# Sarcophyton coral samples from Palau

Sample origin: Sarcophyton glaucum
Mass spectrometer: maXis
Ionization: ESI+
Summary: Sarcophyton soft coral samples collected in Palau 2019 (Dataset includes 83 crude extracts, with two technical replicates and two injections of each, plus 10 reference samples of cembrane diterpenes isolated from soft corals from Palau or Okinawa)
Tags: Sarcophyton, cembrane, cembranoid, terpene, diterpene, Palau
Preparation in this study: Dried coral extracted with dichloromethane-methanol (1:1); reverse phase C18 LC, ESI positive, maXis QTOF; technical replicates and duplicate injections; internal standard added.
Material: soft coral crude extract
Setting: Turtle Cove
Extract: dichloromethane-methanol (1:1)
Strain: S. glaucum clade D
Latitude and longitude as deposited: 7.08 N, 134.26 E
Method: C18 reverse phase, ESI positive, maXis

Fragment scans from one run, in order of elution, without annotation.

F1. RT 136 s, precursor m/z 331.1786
(105.038) 61 / (107.053) 61 / (119.055) 100 / (131.056) 57 / (133.072) 52 / (143.058) 59 / (145.074) 55 / (157.075) 80 / (159.092) 74 / (161.071) 43 / (169.077) 50 / (171.093) 44 / (173.071) 48 / (209.111) 51

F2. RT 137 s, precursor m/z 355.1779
(81.035) 6 / (107.051) 11 / (109.034) 8 / (119.055) 10 / (121.070) 8 / (135.053) 8 / (145.075) 7 / (147.051) 6 / (163.088) 8 / (189.102) 8 / (199.130) 6 / (339.189) 7 / (353.166) 6 / (355.178) 100

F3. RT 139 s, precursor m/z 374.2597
(105.039) 9 / (107.053) 11 / (109.033) 10 / (119.054) 11 / (121.071) 13 / (133.072) 17 / (145.074) 12 / (159.090) 12 / (161.070) 12 / (171.093) 11 / (177.067) 13 / (189.068) 11 / (372.178) 9 / (374.260) 100

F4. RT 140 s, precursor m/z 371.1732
(117.039) 11 / (131.055) 8 / (135.052) 8 / (145.075) 8 / (149.070) 8 / (163.049) 11 / (173.035) 11 / (173.108) 7 / (189.067) 7 / (257.096) 9 / (355.178) 7 / (369.158) 14 / (369.193) 7 / (371.173) 100

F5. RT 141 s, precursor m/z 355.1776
(93.035) 4 / (95.052) 3 / (105.036) 6 / (133.071) 4 / (145.073) 3 / (149.072) 4 / (151.084) 3 / (159.055) 3 / (161.070) 3 / (183.009) 3 / (241.058) 3 / (257.100) 4 / (353.162) 4 / (355.177) 100

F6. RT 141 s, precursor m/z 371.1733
(91.021) 7 / (105.037) 10 / (119.054) 13 / (133.071) 8 / (145.073) 11 / (159.089) 7 / (173.032) 18 / (173.071) 9 / (257.099) 13 / (271.113) 7 / (339.145) 7 / (369.156) 13 / (369.195) 8 / (371.174) 100

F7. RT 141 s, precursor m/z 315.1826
(93.035) 77 / (105.037) 84 / (107.054) 64 / (119.054) 80 / (131.056) 89 / (133.073) 91 / (145.074) 87 / (149.069) 100 / (157.075) 71 / (159.092) 69 / (161.070) 79 / (169.076) 71 / (171.091) 66 / (177.067) 98

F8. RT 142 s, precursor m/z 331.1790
(93.036) 57 / (105.037) 98 / (107.053) 59 / (119.055) 89 / (121.070) 64 / (131.056) 85 / (133.072) 100 / (135.052) 80 / (145.074) 98 / (147.054) 57 / (149.069) 89 / (157.076) 90 / (161.071) 97 / (177.067) 84

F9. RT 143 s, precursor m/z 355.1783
(105.034) 9 / (107.055) 11 / (119.056) 10 / (123.051) 9 / (133.072) 18 / (145.075) 15 / (149.068) 13 / (159.057) 8 / (163.084) 15 / (169.076) 13 / (171.093) 9 / (182.088) 9 / (185.110) 10 / (355.176) 100

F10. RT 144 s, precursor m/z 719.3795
(173.033) 14 / (189.065) 10 / (257.098) 22 / (271.116) 8 / (339.145) 13 / (353.161) 19 / (354.168) 19 / (369.157) 42 / (370.165) 70 / (371.172) 100 / (372.175) 24 / (373.188) 31 / (375.205) 8 / (717.364) 9

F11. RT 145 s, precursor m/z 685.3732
(257.098) 2 / (339.182) 11 / (340.187) 2 / (341.197) 5 / (353.161) 2 / (354.170) 2 / (355.177) 2 / (355.211) 2 / (357.192) 2 / (369.159) 3 / (370.163) 2 / (371.172) 3 / (373.187) 2 / (685.373) 100

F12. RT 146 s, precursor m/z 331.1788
(105.037) 74 / (107.053) 65 / (119.055) 93 / (121.071) 60 / (131.056) 64 / (133.072) 84 / (135.052) 100 / (143.058) 69 / (145.074) 78 / (149.069) 85 / (159.091) 61 / (161.071) 84 / (171.093) 63 / (177.068) 100
